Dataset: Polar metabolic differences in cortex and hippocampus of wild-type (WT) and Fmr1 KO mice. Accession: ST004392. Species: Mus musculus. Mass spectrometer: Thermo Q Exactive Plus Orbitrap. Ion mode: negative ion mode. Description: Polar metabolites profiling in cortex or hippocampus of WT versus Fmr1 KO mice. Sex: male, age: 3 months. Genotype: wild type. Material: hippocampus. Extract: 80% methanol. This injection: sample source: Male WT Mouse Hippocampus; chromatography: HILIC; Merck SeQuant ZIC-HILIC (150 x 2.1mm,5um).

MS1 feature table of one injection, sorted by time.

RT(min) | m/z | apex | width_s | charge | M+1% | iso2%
8.01 | 211.001 | 1.9e5 | 18 | - | - | -
8.01 | 168.035 | 1.4e5 | 13 | - | - | -
8.01 | 86.514 | 1.1e5 | 24 | - | - | -
8.01 | 542.059 | 6.3e4 | 27 | - | - | -
8.01 | 213.016 | 5.8e4 | 19 | - | - | -
8.01 | 215.128 | 3.0e4 | 9 | - | - | -
8.02 | 346.268 | 6.0e4 | 5 | - | - | -
8.04 | 132.055 | 2.0e5 | 6 | - | - | -
8.04 | 83.024 | 1.6e5 | 6 | - | - | -
8.04 | 88.035 | 1.3e5 | 17 | - | - | -
8.04 | 120.056 | 1.1e5 | 6 | - | - | -
8.04 | 171.066 | 1.0e5 | 7 | - | - | -
8.04 | 91.029 | 1.0e5 | 4 | - | - | -
8.04 | 157.051 | 9.3e4 | 6 | - | - | -
8.04 | 155.064 | 7.8e4 | 23 | - | - | -
8.04 | 88.034 | 6.2e4 | 7 | - | - | -
8.04 | 317.112 | 5.2e4 | 12 | - | - | -
8.04 | 94.028 | 5.1e4 | 9 | - | - | -
8.04 | 230.019 | 5.0e4 | 6 | - | - | -
8.04 | 241.072 | 3.9e4 | 21 | - | - | -
8.04 | 201.113 | 3.7e4 | 20 | - | - | -
8.04 | 97.149 | 3.3e4 | 9 | - | - | -
8.04 | 254.933 | 2.9e4 | 6 | - | - | -
8.04 | 334.323 | 2.9e4 | 10 | - | - | -
8.04 | 346.078 | 3.1e5 | 23 | - | - | -
8.04 | 554.212 | 7.4e4 | 10 | 1 | 30 | 35
8.04 | 345.994 | 6.8e4 | 6 | - | - | -
8.04 | 345.843 | 5.4e4 | 11 | - | - | -
8.06 | 127.050 | 2.0e5 | 6 | - | - | -
8.06 | 188.020 | 1.4e5 | 13 | - | - | -
8.06 | 168.042 | 6.4e4 | 17 | - | - | -
8.06 | 715.101 | 5.5e4 | 19 | - | - | -
8.06 | 137.060 | 4.9e4 | 13 | - | - | -
8.06 | 138.018 | 4.7e4 | 10 | - | - | -
8.06 | 113.060 | 3.8e4 | 10 | - | - | -
8.06 | 103.058 | 3.7e4 | 6 | - | - | -
8.06 | 229.012 | 3.3e4 | 19 | - | - | -
8.06 | 199.097 | 3.3e4 | 7 | - | - | -
8.06 | 262.226 | 2.9e4 | 20 | - | - | -
8.06 | 284.089 | 1.2e5 | 17 | - | - | -
8.06 | 559.248 | 6.9e4 | 10 | - | - | -
8.06 | 346.103 | 6.4e4 | 7 | - | - | -
8.08 | 187.097 | 3.0e5 | 50 | - | - | -
8.08 | 793.173 | 3.0e5 | 20 | - | - | -
8.08 | 231.098 | 2.4e5 | 23 | - | - | -
8.08 | 302.100 | 2.4e5 | 27 | - | - | -
8.08 | 541.057 | 2.3e5 | 28 | - | - | -
8.08 | 130.050 | 2.0e5 | 9 | - | - | -
8.08 | 173.081 | 1.8e5 | 38 | - | - | -
8.08 | 159.065 | 1.4e5 | 30 | - | - | -
8.08 | 74.992 | 6.7e4 | 16 | - | - | -
8.08 | 189.087 | 5.1e4 | 6 | - | - | -
8.08 | 690.317 | 5.0e4 | 11 | - | - | -
8.08 | 346.116 | 3.8e4 | 6 | - | - | -
8.08 | 644.269 | 3.1e4 | 9 | - | - | -
8.08 | 299.105 | 3.0e4 | 7 | - | - | -
8.08 | 124.039 | 2.9e4 | 10 | - | - | -
8.09 | 297.108 | 9.8e4 | 9 | - | - | -
8.09 | 649.304 | 5.9e4 | 7 | - | - | -
8.09 | 609.198 | 5.3e4 | 14 | - | - | -
8.11 | 132.065 | 7.8e4 | 18 | - | - | -
8.11 | 141.091 | 5.4e4 | 173 | - | - | -
8.11 | 358.415 | 4.8e4 | 10 | - | - | -
8.11 | 241.079 | 3.0e4 | 11 | - | - | -
8.13 | 131.058 | 1.7e5 | 16 | - | - | -
8.13 | 170.041 | 9.4e4 | 18 | - | - | -
8.13 | 362.102 | 8.5e4 | 29 | - | - | -
8.13 | 345.984 | 6.2e4 | 3 | - | - | -
8.13 | 414.171 | 9.0e4 | 13 | 1 | 29 | -
8.13 | 654.340 | 8.7e4 | 9 | - | - | -
8.13 | 299.088 | 7.0e4 | 11 | - | - | -
8.13 | 518.235 | 3.3e4 | 10 | - | - | -
8.15 | 152.043 | 3.0e5 | 18 | - | - | -
8.15 | 477.125 | 2.2e5 | 16 | - | - | -
8.15 | 608.195 | 2.1e5 | 14 | - | - | -
8.15 | 97.027 | 1.5e5 | 14 | - | - | -
8.15 | 392.201 | 1.2e5 | 9 | - | - | -
8.15 | 145.053 | 9.0e4 | 9 | - | - | -
8.15 | 558.065 | 8.9e4 | 13 | 1 | 22 | -
8.15 | 341.150 | 7.5e4 | 15 | - | - | -
8.15 | 346.015 | 6.6e4 | 10 | - | - | -
8.15 | 186.019 | 6.1e4 | 16 | - | - | -
8.15 | 346.263 | 6.1e4 | 23 | - | - | -
8.15 | 111.019 | 3.1e4 | 6 | - | - | -
8.15 | 303.103 | 3.0e4 | 23 | - | - | -
8.15 | 294.179 | 3.0e4 | 10 | - | - | -
8.15 | 294.994 | 2.9e4 | 7 | - | - | -
8.16 | 346.097 | 6.1e4 | 24 | - | - | -
8.18 | 174.012 | 2.2e5 | 37 | - | - | -
8.18 | 794.176 | 1.2e5 | 16 | - | - | -
8.18 | 215.114 | 1.0e5 | 14 | - | - | -
8.18 | 523.271 | 5.6e4 | 11 | - | - | -
8.18 | 739.265 | 4.7e4 | 13 | - | - | -
8.18 | 137.060 | 4.4e4 | 9 | - | - | -
8.18 | 403.168 | 4.2e4 | 7 | - | - | -
8.18 | 172.957 | 3.5e4 | 7 | - | - | -
8.18 | 254.933 | 3.1e4 | 5 | - | - | -
8.18 | 321.106 | 2.9e4 | 7 | - | - | -
8.18 | 188.100 | 2.9e4 | 6 | - | - | -
8.18 | 345.991 | 5.2e4 | 7 | - | - | -
8.18 | 346.125 | 5.1e4 | 9 | - | - | -
8.18 | 430.147 | 3.0e4 | 9 | - | - | -
8.20 | 126.002 | 3.0e5 | 4 | - | - | -
8.20 | 499.108 | 2.3e5 | 14 | 1 | 16 | -
8.20 | 190.035 | 2.3e5 | 54 | - | - | -
8.20 | 89.036 | 2.0e5 | 16 | - | - | -
8.20 | 79.956 | 1.7e5 | 6 | - | - | -
8.20 | 113.054 | 1.5e5 | 18 | - | - | -
8.20 | 88.048 | 1.3e5 | 4 | - | - | -
8.20 | 88.003 | 1.1e5 | 34 | - | - | -
8.20 | 88.031 | 9.3e4 | 11 | - | - | -
8.20 | 130.057 | 8.6e4 | 10 | - | - | -
8.20 | 145.078 | 7.7e4 | 7 | - | - | -
8.20 | 220.178 | 4.9e4 | 14 | - | - | -
8.20 | 478.128 | 3.8e4 | 13 | - | - | -
8.21 | 402.165 | 1.7e5 | 12 | - | - | -
8.21 | 304.078 | 1.0e5 | 13 | - | - | -
8.21 | 385.146 | 5.1e4 | 10 | - | - | -
8.23 | 88.042 | 2.7e5 | 11 | - | - | -
8.23 | 145.054 | 2.5e5 | 6 | - | - | -
8.23 | 124.987 | 2.4e5 | 31 | - | - | -
8.23 | 124.001 | 9.5e4 | 6 | - | - | -
8.23 | 429.170 | 6.6e4 | 9 | 1 | 34 | -
8.23 | 173.045 | 3.7e4 | 11 | - | - | -
8.23 | 203.075 | 3.6e4 | 9 | - | - | -
8.23 | 174.076 | 3.4e4 | 6 | - | - | -
8.23 | 122.023 | 3.3e4 | 10 | - | - | -
8.23 | 515.082 | 3.1e4 | 14 | - | - | -
8.23 | 141.979 | 3.0e4 | 6 | - | - | -
8.23 | 429.152 | 2.9e4 | 7 | - | - | -
8.25 | 206.030 | 2.5e5 | 43 | - | - | -
8.25 | 336.105 | 9.5e4 | 9 | - | - | -
8.25 | 232.065 | 7.2e4 | 11 | - | - | -
8.25 | 917.479 | 6.2e4 | 7 | 2 | 81 | -
8.25 | 170.996 | 5.6e4 | 16 | - | - | -
8.25 | 91.039 | 5.5e4 | 18 | - | - | -
8.25 | 125.017 | 5.0e4 | 7 | - | - | -
8.25 | 255.077 | 4.7e4 | 4 | - | - | -
8.25 | 259.057 | 3.9e4 | 17 | - | - | -
8.25 | 386.148 | 3.8e4 | 7 | - | - | -
8.25 | 113.047 | 3.6e4 | 16 | - | - | -
8.25 | 285.073 | 3.6e4 | 14 | - | - | -
8.25 | 346.002 | 3.4e4 | 6 | - | - | -
8.25 | 232.102 | 3.4e4 | 17 | - | - | -
8.25 | 257.078 | 3.2e5 | 10 | 1 | 16 | -
8.25 | 364.092 | 8.4e4 | 8 | - | - | -
8.25 | 299.100 | 6.3e4 | 12 | - | - | -
8.25 | 314.088 | 4.4e4 | 10 | - | - | -
8.27 | 126.010 | 2.5e5 | 6 | - | - | -
8.27 | 88.043 | 1.8e5 | 10 | - | - | -
8.27 | 98.023 | 1.4e5 | 20 | - | - | -
8.27 | 493.053 | 1.3e5 | 7 | 1 | 14 | -
8.27 | 378.105 | 9.2e4 | 13 | - | - | -
8.27 | 275.089 | 7.2e4 | 12 | - | - | -
8.27 | 123.991 | 6.6e4 | 8 | - | - | -
8.27 | 162.957 | 6.1e4 | 21 | - | - | -
8.27 | 86.023 | 6.1e4 | 24 | - | - | -
8.27 | 302.055 | 6.1e4 | 12 | - | - | -
8.27 | 254.015 | 5.7e4 | 7 | - | - | -
8.27 | 247.039 | 5.5e4 | 10 | - | - | -
8.27 | 407.201 | 4.8e4 | 9 | - | - | -
8.27 | 298.101 | 4.5e4 | 9 | - | - | -
8.28 | 444.171 | 3.8e4 | 9 | - | - | -
8.28 | 307.067 | 3.7e4 | 9 | - | - | -
8.28 | 436.113 | 3.3e4 | 8 | - | - | -
8.28 | 321.083 | 3.2e4 | 11 | - | - | -
8.30 | 170.045 | 3.1e5 | 11 | - | - | -
8.30 | 125.034 | 2.3e5 | 14 | - | - | -
8.30 | 313.113 | 1.7e5 | 7 | 1 | 9 | -
8.30 | 277.059 | 1.5e5 | 7 | - | - | -
8.30 | 84.044 | 1.3e5 | 13 | - | - | -
8.30 | 187.108 | 1.0e5 | 13 | - | - | -
8.30 | 294.029 | 7.2e4 | 10 | - | - | -
8.30 | 511.161 | 6.0e4 | 6 | - | - | -
8.30 | 507.150 | 4.7e4 | 7 | - | - | -
8.30 | 295.228 | 4.4e4 | 6 | - | - | -
8.30 | 135.044 | 4.0e4 | 13 | - | - | -
8.30 | 199.133 | 3.7e4 | 11 | - | - | -
8.30 | 308.032 | 3.6e4 | 10 | - | - | -
8.30 | 261.073 | 3.2e5 | 10 | 1 | 10 | -
8.30 | 298.024 | 1.5e5 | 8 | - | - | -
8.30 | 514.107 | 5.0e4 | 11 | - | - | -
8.30 | 423.115 | 2.9e4 | 7 | 1 | 29 | -
8.32 | 316.034 | 3.3e5 | 9 | 1 | 9 | -
8.32 | 365.135 | 2.4e5 | 20 | - | - | -
8.32 | 124.050 | 1.9e5 | 7 | - | - | -
8.32 | 108.011 | 1.2e5 | 14 | - | - | -
8.32 | 490.150 | 1.0e5 | 12 | 1 | 31 | -
8.32 | 473.067 | 8.7e4 | 12 | - | - | -
8.32 | 381.110 | 7.9e4 | 14 | 1 | 36 | -
8.32 | 168.014 | 7.4e4 | 10 | - | - | -
8.32 | 97.039 | 6.9e4 | 8 | - | - | -
8.32 | 285.022 | 6.8e4 | 14 | - | - | -
8.32 | 636.176 | 5.8e4 | 6 | - | - | -
8.32 | 249.055 | 5.5e4 | 16 | - | - | -
8.32 | 427.114 | 5.2e4 | 9 | - | - | -
8.32 | 99.055 | 4.9e4 | 8 | - | - | -
8.32 | 380.092 | 4.6e4 | 6 | - | - | -
8.32 | 313.071 | 4.5e4 | 6 | - | - | -
8.32 | 314.019 | 3.4e4 | 4 | - | - | -
